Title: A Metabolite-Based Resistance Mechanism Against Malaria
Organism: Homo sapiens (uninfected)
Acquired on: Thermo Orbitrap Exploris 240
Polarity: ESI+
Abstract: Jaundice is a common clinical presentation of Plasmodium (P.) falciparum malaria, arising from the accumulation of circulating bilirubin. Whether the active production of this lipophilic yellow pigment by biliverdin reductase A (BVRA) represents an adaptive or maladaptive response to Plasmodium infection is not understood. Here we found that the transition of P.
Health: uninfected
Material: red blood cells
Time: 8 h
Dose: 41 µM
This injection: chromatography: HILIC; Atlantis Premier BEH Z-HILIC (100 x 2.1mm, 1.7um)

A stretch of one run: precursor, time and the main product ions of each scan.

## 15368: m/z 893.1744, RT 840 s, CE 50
#1 541.4572 | 999
#2 719.7474 | 985

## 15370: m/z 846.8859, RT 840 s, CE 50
#1 110.0711 | 999
#2 120.0808 | 296
#3 129.1023 | 239
#4 228.4258 | 158
#5 94.3311 | 95
#6 96.2800 | 87
#7 274.5183 | 84

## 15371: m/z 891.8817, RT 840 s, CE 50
#1 769.4664 | 999
#2 535.6232 | 930
#3 437.5139 | 843

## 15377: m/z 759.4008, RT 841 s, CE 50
#1 759.4102 | 999
#2 755.6526 | 779

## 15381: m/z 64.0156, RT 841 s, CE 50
#1 41.5353 | 999
#2 50.9527 | 981
#3 48.8796 | 955
#4 52.0455 | 933
#5 60.5296 | 926
#6 56.0747 | 924
#7 47.1642 | 903
#8 58.8301 | 900
#9 53.4862 | 896
#10 47.5700 | 882
#11 56.3253 | 881
#12 50.9927 | 878
#13 59.0959 | 875
#14 44.7123 | 874
#15 61.3756 | 866
#16 59.6792 | 859
#17 44.9123 | 855
#18 41.9552 | 853

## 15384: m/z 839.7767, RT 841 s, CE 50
#1 110.0712 | 999
#2 136.0750 | 695
#3 120.0800 | 616
#4 317.8986 | 580
#5 507.7727 | 578
#6 321.8338 | 569
#7 132.0783 | 543
#8 121.8939 | 521

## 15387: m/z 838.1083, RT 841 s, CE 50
#1 228.4285 | 999
#2 177.4542 | 623
#3 546.3271 | 614
#4 104.6186 | 610
#5 615.0204 | 607
#6 133.1739 | 595

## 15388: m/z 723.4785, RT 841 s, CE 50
#1 110.0714 | 999
#2 84.0806 | 578
#3 120.0806 | 460
#4 180.1037 | 277
#5 288.9324 | 276
#6 173.9019 | 274

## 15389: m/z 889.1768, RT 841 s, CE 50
#1 110.0712 | 999
#2 508.4140 | 331
#3 116.7548 | 229
#4 141.4694 | 228

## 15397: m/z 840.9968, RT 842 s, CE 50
#1 654.3600 | 999
#2 767.4411 | 912
#3 655.3656 | 413
#4 749.4286 | 350
#5 772.4249 | 333
#6 538.2297 | 288
#7 553.3110 | 283
#8 467.1914 | 279
#9 688.3845 | 254
#10 453.2432 | 245

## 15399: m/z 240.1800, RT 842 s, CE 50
#1 64.8772 | 999
#2 114.3451 | 792

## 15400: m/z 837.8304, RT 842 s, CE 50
#1 509.1629 | 999

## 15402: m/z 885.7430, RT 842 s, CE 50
#1 110.0711 | 999
#2 120.0813 | 566
#3 129.1029 | 406
#4 131.9790 | 145
#5 131.9908 | 139
#6 137.1802 | 123
#7 531.7752 | 118
#8 377.9398 | 117
#9 363.2981 | 112
#10 744.6857 | 110
#11 144.8453 | 106

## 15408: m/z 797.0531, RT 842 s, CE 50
#1 767.4492 | 999
#2 654.3646 | 720

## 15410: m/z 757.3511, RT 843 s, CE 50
#1 469.1284 | 999

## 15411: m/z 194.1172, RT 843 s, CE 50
#1 135.0440 | 999
#2 194.1174 | 581
#3 58.0651 | 361
#4 107.0494 | 186

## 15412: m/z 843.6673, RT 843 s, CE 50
#1 837.9632 | 999

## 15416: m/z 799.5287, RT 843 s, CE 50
#1 778.0954 | 999
#2 572.2303 | 966

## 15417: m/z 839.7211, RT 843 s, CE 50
#1 110.0713 | 999
#2 88.8800 | 604
#3 120.0807 | 520
#4 193.0092 | 501
#5 156.0354 | 473
#6 109.9156 | 466

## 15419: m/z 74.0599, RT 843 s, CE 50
#1 46.0650 | 999
#2 74.0602 | 73

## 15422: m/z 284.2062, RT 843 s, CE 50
#1 228.4283 | 999
#2 146.0574 | 930
#3 125.6169 | 781
#4 163.3887 | 733
#5 104.9676 | 709
#6 67.8330 | 684
#7 114.7456 | 654

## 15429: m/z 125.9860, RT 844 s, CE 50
#1 108.0444 | 999
#2 98.5895 | 515
#3 123.2004 | 500
#4 84.9598 | 489
#5 69.6255 | 488
#6 71.6854 | 471

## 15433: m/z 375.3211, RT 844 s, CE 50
#1 228.4269 | 999
#2 53.6875 | 925
#3 81.0110 | 901
#4 89.3384 | 847
#5 162.0077 | 830
#6 52.8921 | 799
#7 82.7109 | 758

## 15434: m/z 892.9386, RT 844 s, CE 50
#1 638.9230 | 999

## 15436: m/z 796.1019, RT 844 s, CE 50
#1 110.0716 | 999
#2 86.0967 | 461
#3 84.0807 | 459
#4 430.5872 | 232
#5 257.3671 | 218
#6 107.6671 | 212
#7 109.3398 | 196

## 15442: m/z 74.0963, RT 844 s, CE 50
#1 74.0964 | 999
#2 46.0651 | 108

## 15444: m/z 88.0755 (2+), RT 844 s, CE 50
#1 88.0755 | 999
#2 70.0651 | 452
#3 43.0178 | 126
#4 43.0542 | 102
#5 44.0495 | 75
#6 65.2049 | 68
#7 58.4515 | 67
#8 55.1212 | 65
#9 112.4870 | 65

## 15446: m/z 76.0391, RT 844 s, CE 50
#1 76.0392 | 999
#2 58.0654 | 403

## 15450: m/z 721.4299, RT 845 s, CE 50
#1 581.4459 | 999

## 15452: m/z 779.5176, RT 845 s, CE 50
#1 4361.4292 | 999
#2 781.8042 | 688

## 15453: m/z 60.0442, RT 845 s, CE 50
#1 60.0443 | 999
#2 43.0178 | 366
#3 42.0338 | 15

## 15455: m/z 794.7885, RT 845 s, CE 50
#1 456.0255 | 999

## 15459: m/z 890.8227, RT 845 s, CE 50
#1 767.4377 | 999
#2 654.3625 | 964
#3 768.4615 | 430
#4 866.5105 | 396
#5 553.3068 | 394
#6 655.3586 | 355
#7 497.2195 | 317
#8 524.2533 | 317
#9 867.4957 | 308
#10 554.2917 | 276
#11 754.4116 | 270
#12 428.2469 | 259
#13 820.4852 | 245
#14 772.9194 | 242
#15 850.4603 | 241
#16 813.4214 | 234
#17 467.1866 | 230
#18 751.4064 | 222

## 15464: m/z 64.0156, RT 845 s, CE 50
#1 49.4295 | 999
#2 55.8910 | 931

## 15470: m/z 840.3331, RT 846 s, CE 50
#1 110.0712 | 999
#2 129.1025 | 415
#3 120.0811 | 329
#4 93.0448 | 120

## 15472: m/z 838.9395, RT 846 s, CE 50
#1 110.0712 | 999
#2 129.1026 | 540
#3 350.4269 | 467
#4 149.8836 | 455

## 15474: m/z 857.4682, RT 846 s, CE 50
#1 110.0716 | 999
#2 129.1024 | 762
#3 349.7904 | 292
#4 287.9123 | 283

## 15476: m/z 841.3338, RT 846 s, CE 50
#1 767.4487 | 999
#2 654.3621 | 934
#3 768.4410 | 575
#4 772.9216 | 487
#5 820.4728 | 487
#6 655.3601 | 419
#7 749.4390 | 410
#8 553.3112 | 379
#9 729.4258 | 365
#10 637.3332 | 354
#11 538.2243 | 315
#12 620.8456 | 310
#13 646.3524 | 280
#14 770.4399 | 280
#15 400.1599 | 274
#16 772.4227 | 272
#17 476.2572 | 248

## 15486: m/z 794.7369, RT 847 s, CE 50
#1 346.2083 | 999
#2 94.1133 | 979
#3 617.2836 | 979
#4 98.9181 | 953
#5 730.9554 | 870
#6 150.9040 | 866

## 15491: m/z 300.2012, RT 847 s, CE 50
#1 89.0600 | 999
#2 63.5771 | 926
#3 243.9321 | 890
#4 52.8032 | 855
#5 50.5556 | 790

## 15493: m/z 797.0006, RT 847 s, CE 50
#1 767.4426 | 999
#2 654.3569 | 747
#3 553.3041 | 587
#4 612.3870 | 457

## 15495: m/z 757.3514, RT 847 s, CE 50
#1 637.3400 | 999
#2 592.6685 | 944
#3 570.8220 | 899

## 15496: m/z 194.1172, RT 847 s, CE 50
#1 135.0438 | 999
#2 194.1172 | 452
#3 58.0651 | 312
#4 107.0492 | 198
#5 100.0137 | 86

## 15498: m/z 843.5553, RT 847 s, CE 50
#1 455.5187 | 999
#2 625.1240 | 925

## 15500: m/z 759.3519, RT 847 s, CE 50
#1 662.9649 | 999
#2 548.9923 | 937

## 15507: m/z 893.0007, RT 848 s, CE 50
#1 609.3384 | 999
#2 467.3857 | 998
#3 615.0526 | 968
#4 890.2003 | 961
#5 858.8895 | 927
#6 802.7445 | 916
#7 840.4312 | 895
#8 518.2590 | 886
#9 686.7213 | 867
#10 550.8974 | 866
#11 649.6040 | 851
#12 413.8456 | 823
#13 485.0738 | 818
#14 460.1970 | 800
#15 536.1468 | 800
#16 473.4629 | 796
#17 434.0907 | 792
#18 461.3429 | 792

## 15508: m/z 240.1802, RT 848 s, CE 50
#1 141.2007 | 999
#2 77.6792 | 819
#3 55.1571 | 817
#4 78.4106 | 811
#5 192.1197 | 781

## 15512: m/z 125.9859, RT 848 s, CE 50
#1 108.0445 | 999
#2 84.9597 | 486
#3 92.0165 | 269

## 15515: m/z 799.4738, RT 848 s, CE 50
#1 672.6991 | 999
#2 497.7980 | 969

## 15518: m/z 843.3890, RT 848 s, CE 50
#1 654.3547 | 999

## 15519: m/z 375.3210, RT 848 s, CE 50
#1 90.9884 | 999
#2 126.5584 | 893
#3 63.4136 | 863
#4 84.2010 | 795
#5 84.4888 | 792
#6 100.0325 | 752

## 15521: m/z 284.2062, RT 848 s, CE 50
#1 228.4310 | 999
#2 67.9339 | 557
#3 119.4186 | 556
#4 67.6980 | 548
#5 52.2658 | 524

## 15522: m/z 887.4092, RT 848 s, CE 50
#1 110.0715 | 999
#2 161.0885 | 764
#3 765.2888 | 763
#4 120.0812 | 702
#5 289.2843 | 686

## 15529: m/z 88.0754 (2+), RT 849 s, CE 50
#1 88.0755 | 999
#2 70.0650 | 571
#3 43.0177 | 205
#4 71.0494 | 102
#5 42.9416 | 97
#6 70.0609 | 95
#7 76.0402 | 93
#8 68.0788 | 91
#9 53.7194 | 86
#10 61.7930 | 85
#11 45.4338 | 84
#12 165.5521 | 83
#13 100.7549 | 77

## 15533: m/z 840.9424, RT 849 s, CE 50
#1 654.3553 | 999
#2 807.4178 | 829
#3 749.4468 | 763
#4 820.4850 | 541
#5 441.1974 | 507
#6 813.3997 | 506
#7 428.2445 | 485
#8 417.2129 | 445
#9 400.1626 | 411
#10 688.0630 | 405

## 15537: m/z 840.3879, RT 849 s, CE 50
#1 110.0711 | 999
#2 120.0809 | 266
#3 129.1027 | 235
#4 93.0449 | 139

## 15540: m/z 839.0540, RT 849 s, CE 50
#1 110.0712 | 999
#2 120.0812 | 718
#3 228.4311 | 570
#4 116.2367 | 527
#5 747.5291 | 512
#6 235.4270 | 486
#7 192.5428 | 477
#8 88.1525 | 454

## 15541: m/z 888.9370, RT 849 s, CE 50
#1 110.0715 | 999
#2 94.2500 | 624
#3 472.9502 | 472
#4 95.1975 | 421
#5 93.7270 | 387

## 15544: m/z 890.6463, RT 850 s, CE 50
#1 767.4443 | 999
#2 654.3611 | 847
#3 768.4443 | 742
#4 400.1605 | 458
#5 655.3580 | 404
#6 880.1331 | 361
#7 749.4576 | 346
#8 467.1832 | 310
#9 772.4239 | 305
#10 693.3884 | 292
#11 833.4564 | 291
#12 497.2243 | 289
#13 676.3663 | 269
#14 524.2506 | 258
#15 737.7610 | 254
#16 449.2459 | 251
#17 405.2247 | 244
#18 610.3062 | 238

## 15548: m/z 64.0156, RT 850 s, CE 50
#1 59.5574 | 999
#2 43.0768 | 725
#3 51.7484 | 717
#4 55.1747 | 700
#5 42.2975 | 671
#6 44.7503 | 665
#7 53.5000 | 622

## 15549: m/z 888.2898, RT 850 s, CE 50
#1 110.0714 | 999
#2 350.7976 | 517
#3 142.1465 | 507
#4 349.3759 | 475
#5 523.9386 | 468

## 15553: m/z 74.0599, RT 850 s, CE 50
#1 46.0650 | 999
#2 74.0602 | 71

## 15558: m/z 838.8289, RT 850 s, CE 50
#1 110.0711 | 999
#2 107.1910 | 654
#3 553.3685 | 602
#4 99.3349 | 590
#5 102.6656 | 590
#6 93.0445 | 558

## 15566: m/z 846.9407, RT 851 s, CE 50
#1 110.0710 | 999
#2 129.1023 | 295
#3 120.0811 | 180
#4 93.0449 | 88

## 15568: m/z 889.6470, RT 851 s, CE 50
#1 110.0709 | 999
#2 129.1022 | 204
#3 186.1478 | 157
#4 185.0283 | 136

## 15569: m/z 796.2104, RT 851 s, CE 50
#1 618.7557 | 999
#2 471.1035 | 984
#3 556.8060 | 963
#4 752.3609 | 949
#5 452.9613 | 907
#6 668.6793 | 878
#7 497.0838 | 863
#8 774.9242 | 827
#9 722.2542 | 816
#10 508.6398 | 810
#11 679.4794 | 799
#12 493.7986 | 778
#13 764.4902 | 776
#14 550.2081 | 766

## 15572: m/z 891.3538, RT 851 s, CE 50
#1 654.3642 | 999
#2 484.2905 | 645
#3 553.3115 | 583

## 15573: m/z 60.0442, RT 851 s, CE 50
#1 60.0443 | 999
#2 43.0178 | 372
#3 42.0338 | 24
#4 45.8878 | 12

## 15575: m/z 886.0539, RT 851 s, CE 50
#1 110.0708 | 999
#2 129.1023 | 314
#3 120.0807 | 246
#4 630.4990 | 203

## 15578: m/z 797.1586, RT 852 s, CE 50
#1 767.4440 | 999
#2 654.3649 | 520
#3 768.4471 | 417
#4 637.3171 | 365
#5 680.6205 | 361
#6 620.8467 | 349
#7 770.4141 | 317
#8 635.3376 | 304
#9 446.2261 | 302

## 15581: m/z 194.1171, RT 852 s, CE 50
#1 135.0438 | 999
#2 194.1172 | 571
#3 58.0651 | 409
#4 107.0492 | 390
#5 46.0192 | 119

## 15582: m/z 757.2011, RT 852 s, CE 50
#1 426.7497 | 999

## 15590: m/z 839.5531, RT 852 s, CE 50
#1 110.0712 | 999
#2 243.4149 | 511
#3 285.9309 | 471
#4 287.5401 | 436
#5 94.6620 | 415
#6 91.5253 | 403
#7 205.8201 | 399
#8 210.4769 | 386
#9 181.5265 | 359

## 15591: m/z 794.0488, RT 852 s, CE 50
#1 272.7893 | 999
#2 555.4476 | 973
#3 89.0489 | 879
#4 460.0800 | 787
#5 110.0723 | 764
